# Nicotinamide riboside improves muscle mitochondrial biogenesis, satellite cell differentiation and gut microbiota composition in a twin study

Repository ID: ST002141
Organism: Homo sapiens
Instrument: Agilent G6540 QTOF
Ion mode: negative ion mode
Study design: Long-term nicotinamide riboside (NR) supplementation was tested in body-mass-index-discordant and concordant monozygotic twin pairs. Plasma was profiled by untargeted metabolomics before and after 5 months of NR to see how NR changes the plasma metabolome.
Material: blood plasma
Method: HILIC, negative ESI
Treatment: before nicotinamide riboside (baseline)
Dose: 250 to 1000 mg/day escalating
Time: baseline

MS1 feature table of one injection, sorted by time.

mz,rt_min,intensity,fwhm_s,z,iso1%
644.999,2.90,8.8e2,9,-,-
651.005,2.90,8.6e2,6,-,-
316.990,2.91,1.0e3,18,-,-
646.999,2.91,9.1e2,43,-,-
821.005,2.91,8.6e2,22,-,-
364.990,2.91,8.3e2,5,-,-
298.995,2.91,8.2e2,23,-,-
338.995,2.92,1.1e3,10,-,-
368.990,2.92,1.0e3,22,-,-
614.999,2.92,9.5e2,59,-,-
476.999,2.92,8.5e2,10,-,-
354.995,2.92,8.4e2,3,-,-
606.997,2.92,8.4e2,24,-,-
550.992,2.92,8.4e2,11,-,-
577.001,2.92,8.2e2,17,-,-
437.001,2.93,9.4e2,17,-,-
346.993,2.93,9.0e2,37,-,-
464.998,2.93,8.8e2,7,-,-
366.987,2.93,8.7e2,7,-,-
625.001,2.93,8.3e2,24,-,-
608.996,2.93,8.1e2,8,-,-
424.994,2.93,8.0e2,6,-,-
548.999,2.94,1.0e3,40,-,-
520.996,2.94,9.7e2,16,-,-
747.002,2.94,9.4e2,34,-,-
604.993,2.94,9.2e2,7,-,-
406.993,2.94,8.9e2,11,-,-
793.005,2.94,8.1e2,31,-,-
562.998,2.95,1.2e3,45,-,-
420.995,2.95,1.1e3,17,-,-
501.002,2.95,1.0e3,6,-,-
516.999,2.95,9.8e2,7,-,-
631.006,2.95,9.7e2,10,-,-
320.998,2.95,9.6e2,10,-,-
373.001,2.95,9.2e2,9,-,-
506.994,2.96,1.0e3,29,-,-
400.995,2.96,1.0e3,15,-,-
486.993,2.96,1.0e3,14,-,-
551.001,2.96,8.9e2,5,-,-
699.001,2.96,8.3e2,42,-,-
434.997,2.96,8.3e2,13,-,-
629.004,2.96,8.1e2,12,-,-
458.992,2.97,1.2e3,23,-,-
344.988,2.97,1.1e3,32,-,-
743.000,2.97,1.1e3,5,-,-
531.001,2.97,1.1e3,26,-,-
482.995,2.97,1.0e3,9,-,-
745.002,2.97,8.8e2,25,-,-
414.996,2.97,8.0e2,7,-,-
438.999,2.98,1.1e3,31,-,-
352.999,2.98,1.1e3,10,-,-
288.994,2.98,9.2e2,7,-,-
676.999,2.98,8.7e2,20,-,-
560.994,2.98,8.7e2,12,-,-
428.992,2.98,8.5e2,27,-,-
573.005,2.98,8.1e2,6,-,-
318.988,2.99,1.1e3,12,-,-
619.003,2.99,9.9e2,9,-,-
497.001,2.99,9.0e2,8,-,-
765.000,2.99,8.4e2,5,-,-
346.992,3.00,1.1e3,7,-,-
524.995,3.00,1.0e3,28,-,-
658.998,3.00,8.4e2,12,-,-
588.994,3.00,8.0e2,11,-,-
408.992,3.01,1.2e3,15,-,-
498.999,3.01,1.1e3,21,-,-
516.997,3.01,1.1e3,9,-,-
322.995,3.01,9.5e2,3,-,-
333.000,3.01,9.0e2,14,-,-
759.001,3.01,8.2e2,10,-,-
250.991,3.01,8.0e2,7,-,-
709.000,3.02,1.2e3,38,-,-
538.994,3.02,1.1e3,18,-,-
570.996,3.02,9.7e2,36,-,-
398.996,3.02,9.6e2,15,-,-
661.000,3.02,8.7e2,20,-,-
643.001,3.02,8.2e2,15,-,-
582.994,3.04,9.6e2,10,-,-
492.996,3.04,9.5e2,29,-,-
720.996,3.04,8.4e2,10,-,-
522.995,3.05,1.2e3,21,-,-
465.003,3.05,1.1e3,6,-,-
442.994,3.05,1.0e3,26,-,-
490.994,3.05,1.0e3,15,-,-
262.994,3.05,9.5e2,42,-,-
414.993,3.05,9.3e2,3,-,-
388.995,3.05,9.2e2,12,-,-
423.000,3.05,8.8e2,15,-,-
440.995,3.06,1.2e3,17,-,-
286.981,3.06,9.9e2,12,-,-
657.000,3.06,9.0e2,26,-,-
382.995,3.06,8.9e2,8,-,-
436.995,3.06,8.8e2,12,-,-
713.001,3.06,8.5e2,23,-,-
455.000,3.06,8.4e2,5,-,-
600.999,3.06,8.4e2,12,-,-
885.019,3.06,8.4e2,9,-,-
226.994,3.07,1.1e3,20,-,-
466.996,3.07,1.1e3,23,-,-
584.999,3.07,1.0e3,6,-,-
366.993,3.07,9.7e2,13,-,-
513.000,3.07,9.7e2,13,-,-
462.996,3.07,9.4e2,10,-,-
795.005,3.07,8.8e2,37,-,-
416.995,3.07,8.4e2,3,-,-
763.002,3.07,8.2e2,5,-,-
554.997,3.07,8.1e2,17,-,-
378.999,3.07,8.1e2,18,-,-
452.999,3.08,1.2e3,7,-,-
376.991,3.08,1.2e3,10,-,-
374.992,3.08,1.2e3,20,-,-
472.994,3.08,1.1e3,24,-,-
514.995,3.08,1.0e3,23,-,-
537.000,3.08,9.7e2,13,-,-
520.995,3.08,9.6e2,10,-,-
557.000,3.08,8.9e2,6,-,-
342.987,3.08,8.8e2,9,-,-
480.992,3.08,8.6e2,9,-,-
487.001,3.08,8.2e2,9,-,-
751.006,3.08,8.1e2,31,-,-
817.006,3.08,8.0e2,23,-,-
362.994,3.08,8.0e2,9,-,-
350.990,3.09,1.1e3,8,-,-
430.994,3.09,9.5e2,16,-,-
292.986,3.09,9.1e2,13,-,-
494.991,3.09,8.8e2,5,-,-
314.990,3.10,1.2e3,15,-,-
448.992,3.10,1.0e3,15,-,-
602.995,3.10,9.8e2,6,-,-
496.992,3.10,9.2e2,32,-,-
526.999,3.10,8.9e2,2,-,-
424.989,3.10,8.8e2,12,-,-
512.993,3.10,8.8e2,7,-,-
464.995,3.10,8.6e2,7,-,-
304.987,3.10,8.5e2,4,-,-
579.001,3.10,8.4e2,12,-,-
733.007,3.10,8.0e2,12,-,-
341.000,3.11,1.2e3,7,-,-
396.994,3.11,1.1e3,26,-,-
402.996,3.11,1.0e3,17,-,-
372.996,3.11,1.0e3,9,-,-
488.994,3.11,9.3e2,22,-,-
529.004,3.11,9.1e2,6,-,-
596.995,3.11,9.0e2,7,-,-
338.992,3.11,8.8e2,7,-,-
352.992,3.11,8.2e2,6,-,-
609.001,3.11,8.1e2,9,-,-
546.999,3.12,1.1e3,22,-,-
518.999,3.12,1.1e3,16,-,-
406.998,3.13,8.8e2,4,-,-
322.997,3.13,8.4e2,3,-,-
196.947,3.15,1.1e3,4,-,-
1136.496,3.17,9.9e2,5,1,64
927.583,3.17,8.3e2,4,-,-
1222.454,3.18,1.3e3,4,1,31
1054.532,3.18,1.2e3,5,1,39
1390.378,3.18,9.5e2,4,1,66
1138.491,3.19,1.2e3,5,1,51
1306.415,3.19,9.7e2,5,1,50
466.803,3.20,1.1e3,6,-,-
550.765,3.21,1.1e3,6,-,-
298.882,3.22,1.2e3,5,-,-
68.996,3.26,1.1e3,3,-,-
450.991,3.26,8.4e2,5,-,-
316.989,3.27,8.4e2,5,-,-
540.993,3.27,8.1e2,3,-,-
1002.084,3.28,1.2e3,4,-,-
426.988,3.28,1.0e3,5,-,-
706.354,3.36,1.0e3,18,-,-
632.421,3.37,1.0e3,16,-,-
485.002,3.37,9.7e2,3,-,-
476.997,3.37,9.2e2,4,-,-
334.694,3.38,1.3e3,11,-,-
260.762,3.38,1.2e3,9,-,-
244.987,3.38,1.2e3,4,-,-
522.997,3.38,1.1e3,9,-,-
397.000,3.38,1.1e3,4,-,-
352.992,3.38,1.0e3,9,-,-
524.996,3.38,9.8e2,15,-,-
576.998,3.38,9.1e2,20,-,-
558.489,3.38,9.0e2,18,-,-
704.998,3.38,8.9e2,17,-,-
410.989,3.38,8.7e2,7,-,-
480.560,3.38,8.5e2,13,-,-
454.996,3.38,8.4e2,4,-,-
340.994,3.38,8.1e2,3,-,-
426.993,3.39,1.2e3,5,-,-
556.491,3.39,1.1e3,15,-,-
564.999,3.39,1.1e3,73,-,-
388.995,3.39,1.1e3,16,-,-
569.002,3.39,1.1e3,17,-,-
330.700,3.39,1.1e3,11,-,-
338.996,3.39,1.0e3,7,-,-
754.996,3.39,8.5e2,6,-,-
575.001,3.39,8.2e2,6,-,-
500.994,3.40,1.2e3,15,-,-
514.997,3.40,1.2e3,11,-,-
438.994,3.40,1.2e3,8,-,-
394.987,3.40,1.1e3,16,-,-
444.995,3.40,1.0e3,17,-,-
566.998,3.40,1.0e3,37,-,-
571.002,3.40,1.0e3,5,-,-
1000.089,3.40,1.0e3,9,-,-
428.997,3.40,1.0e3,6,-,-
448.998,3.40,9.8e2,7,-,-
628.426,3.40,9.8e2,6,-,-
128.959,3.40,9.6e2,7,-,-
372.999,3.40,9.6e2,9,-,-
356.991,3.40,9.6e2,6,-,-
456.997,3.40,9.5e2,4,-,-
410.997,3.40,9.4e2,7,-,-
471.002,3.40,9.4e2,12,-,-
723.001,3.40,9.3e2,15,-,-
256.768,3.40,9.2e2,10,-,-
708.350,3.40,9.2e2,11,-,-
704.357,3.40,9.0e2,10,-,-
711.005,3.40,9.0e2,31,-,-
366.996,3.40,8.8e2,7,-,-
280.989,3.40,8.7e2,4,-,-
861.009,3.40,8.5e2,26,-,-
513.003,3.40,8.1e2,7,-,-
730.996,3.40,8.1e2,9,-,-
751.000,3.40,8.0e2,7,-,-
499.000,3.41,1.2e3,22,-,-
344.990,3.41,1.2e3,6,-,-
284.999,3.41,1.2e3,20,-,-
336.993,3.41,1.1e3,11,-,-
613.004,3.41,1.1e3,8,-,-
482.561,3.41,1.1e3,15,-,-
699.001,3.41,1.0e3,72,-,-
563.001,3.41,1.0e3,29,-,-
252.992,3.41,1.0e3,15,-,-
675.004,3.41,9.9e2,21,-,-
637.003,3.41,9.9e2,29,-,-
544.998,3.41,9.3e2,12,-,-
402.995,3.41,9.1e2,4,-,-
689.001,3.41,8.9e2,35,-,-
691.004,3.41,8.9e2,19,-,-
770.999,3.41,8.7e2,8,-,-
611.002,3.41,8.6e2,11,-,-
760.997,3.41,8.3e2,9,-,-
330.992,3.41,8.3e2,6,-,-
270.988,3.41,8.2e2,9,-,-
254.990,3.41,8.1e2,9,-,-
540.995,3.42,1.3e3,44,-,-
532.998,3.42,1.3e3,26,-,-
486.997,3.42,1.2e3,8,-,-
390.997,3.42,1.2e3,22,-,-
368.992,3.42,1.2e3,7,-,-
442.992,3.42,1.1e3,7,-,-
494.994,3.42,1.1e3,20,-,-
696.998,3.42,1.1e3,15,-,-
322.994,3.42,1.0e3,17,-,-
725.001,3.42,1.0e3,8,-,-
314.994,3.42,1.0e3,9,-,-
534.994,3.42,9.9e2,12,-,-
561.002,3.42,9.9e2,18,-,-
412.999,3.42,9.8e2,10,-,-
782.282,3.42,9.6e2,11,-,-
737.003,3.42,9.5e2,12,-,-
606.994,3.42,9.4e2,3,-,-
651.002,3.42,9.1e2,6,-,-
542.999,3.42,9.1e2,10,-,-
714.997,3.42,8.9e2,4,-,-
590.989,3.42,8.7e2,9,-,-
639.000,3.42,8.7e2,28,-,-
745.001,3.42,8.6e2,32,-,-
685.001,3.42,8.3e2,9,-,-
739.009,3.42,8.1e2,13,-,-
821.007,3.42,8.1e2,17,-,-
811.002,3.42,8.1e2,57,-,-
262.994,3.43,1.2e3,7,-,-
286.994,3.43,1.1e3,7,-,-
436.993,3.43,1.1e3,26,-,-
384.996,3.43,1.1e3,9,-,-
615.002,3.43,1.1e3,15,-,-
312.991,3.43,1.1e3,21,-,-
550.999,3.43,1.0e3,8,-,-
655.001,3.43,1.0e3,33,-,-
644.999,3.43,1.0e3,15,-,-
536.999,3.43,1.0e3,11,-,-
652.997,3.43,9.4e2,14,-,-
643.002,3.43,9.2e2,7,-,-
713.001,3.43,9.2e2,29,-,-
677.001,3.43,9.1e2,9,-,-
510.993,3.44,1.2e3,7,-,-
398.999,3.44,1.2e3,28,-,-
302.991,3.44,1.2e3,12,-,-
372.992,3.44,1.1e3,13,-,-
647.002,3.44,1.1e3,44,-,-
488.994,3.44,1.1e3,11,-,-
452.999,3.44,1.1e3,8,-,-
306.997,3.44,1.1e3,6,-,-
630.423,3.44,1.0e3,13,-,-
424.994,3.44,1.0e3,12,-,-
520.996,3.44,1.0e3,23,-,-
484.996,3.44,9.8e2,29,-,-
506.996,3.44,9.6e2,10,-,-
332.997,3.44,9.5e2,15,-,-
694.998,3.44,9.3e2,8,-,-
538.999,3.44,9.2e2,14,-,-
286.987,3.44,8.6e2,7,-,-
741.007,3.44,8.6e2,7,-,-
783.002,3.44,8.5e2,8,-,-
348.999,3.44,8.2e2,4,-,-
392.995,3.44,8.1e2,9,-,-
418.990,3.45,1.2e3,12,-,-
434.993,3.45,1.1e3,29,-,-
428.993,3.45,1.1e3,10,-,-
508.995,3.45,1.1e3,13,-,-
554.495,3.45,1.1e3,12,-,-
526.998,3.45,1.0e3,18,-,-
629.000,3.45,9.7e2,9,-,-
621.005,3.45,9.3e2,6,-,-
479.001,3.45,8.7e2,6,-,-
505.005,3.46,1.2e3,7,-,-
468.997,3.46,1.1e3,16,-,-
274.994,3.46,1.0e3,34,-,-
572.996,3.46,1.0e3,10,-,-
775.005,3.46,9.5e2,44,-,-
180.990,3.46,9.3e2,9,-,-
600.998,3.46,9.3e2,34,-,-
795.001,3.46,8.8e2,13,-,-
865.011,3.46,8.8e2,31,-,-
773.004,3.46,8.6e2,29,-,-
669.003,3.46,8.4e2,17,-,-
767.005,3.46,8.4e2,13,-,-
672.999,3.46,8.2e2,8,-,-
456.991,3.47,1.1e3,4,-,-
362.995,3.47,1.0e3,9,-,-
422.999,3.47,9.9e2,16,-,-
751.011,3.47,8.9e2,12,-,-
727.003,3.47,8.8e2,31,-,-
406.997,3.48,1.2e3,16,-,-
396.994,3.48,1.2e3,20,-,-
679.002,3.48,9.8e2,13,-,-
230.991,3.48,9.7e2,3,-,-
731.006,3.48,8.2e2,33,-,-
753.001,3.49,1.1e3,10,-,-
663.002,3.49,9.8e2,12,-,-
734.995,3.49,8.9e2,9,-,-
439.001,3.49,8.6e2,5,-,-
665.001,3.49,8.4e2,24,-,-
609.005,3.49,8.2e2,10,-,-
917.536,3.49,8.1e2,9,-,-
482.997,3.50,1.2e3,17,-,-
342.989,3.50,1.0e3,10,-,-
590.999,3.50,1.0e3,24,-,-
585.004,3.50,9.3e2,16,-,-
783.016,3.50,8.0e2,6,-,-
516.997,3.51,1.2e3,17,-,-
721.004,3.51,1.1e3,13,-,-
640.999,3.51,9.5e2,13,-,-
592.998,3.51,8.7e2,19,-,-
625.000,3.51,8.7e2,19,-,-
743.009,3.51,8.2e2,4,-,-
518.998,3.52,1.1e3,24,-,-
452.993,3.52,1.1e3,4,-,-
462.996,3.52,1.0e3,28,-,-
546.998,3.52,1.0e3,21,-,-
687.001,3.52,9.3e2,32,-,-
643.004,3.52,8.9e2,6,-,-
707.008,3.52,8.5e2,9,-,-
781.007,3.52,8.0e2,7,-,-
809.005,3.52,8.0e2,17,-,-
447.002,3.53,1.1e3,5,-,-
478.996,3.53,1.1e3,4,-,-
574.994,3.53,9.6e2,20,-,-
438.996,3.53,9.3e2,3,-,-
330.986,3.53,8.4e2,9,-,-
392.988,3.54,1.1e3,12,-,-
430.999,3.54,1.1e3,12,-,-
512.998,3.54,1.0e3,24,-,-
461.001,3.55,1.0e3,7,-,-
420.997,3.56,1.3e3,20,-,-
354.992,3.56,1.0e3,12,-,-
789.001,3.56,9.2e2,18,-,-
633.001,3.57,1.2e3,27,-,-
378.994,3.57,1.0e3,20,-,-
384.993,3.57,9.3e2,6,-,-
560.994,3.57,8.3e2,13,-,-
749.012,3.57,8.1e2,7,-,-
300.993,3.59,1.2e3,39,-,-
124.991,3.59,1.1e3,6,-,-
262.994,3.59,1.0e3,24,-,-
448.999,3.59,9.6e2,23,-,-
476.991,3.59,9.5e2,37,-,-
695.005,3.59,9.1e2,9,-,-
304.992,3.59,8.1e2,9,-,-
338.994,3.60,1.2e3,15,-,-
530.999,3.60,1.0e3,43,-,-
659.002,3.60,9.0e2,25,-,-
368.991,3.61,1.1e3,12,-,-
460.994,3.61,1.1e3,6,-,-
550.999,3.61,1.1e3,18,-,-
626.998,3.61,1.0e3,31,-,-
537.002,3.61,9.9e2,18,-,-
617.000,3.61,9.7e2,20,-,-
547.005,3.61,9.4e2,5,-,-
513.006,3.61,9.3e2,5,-,-
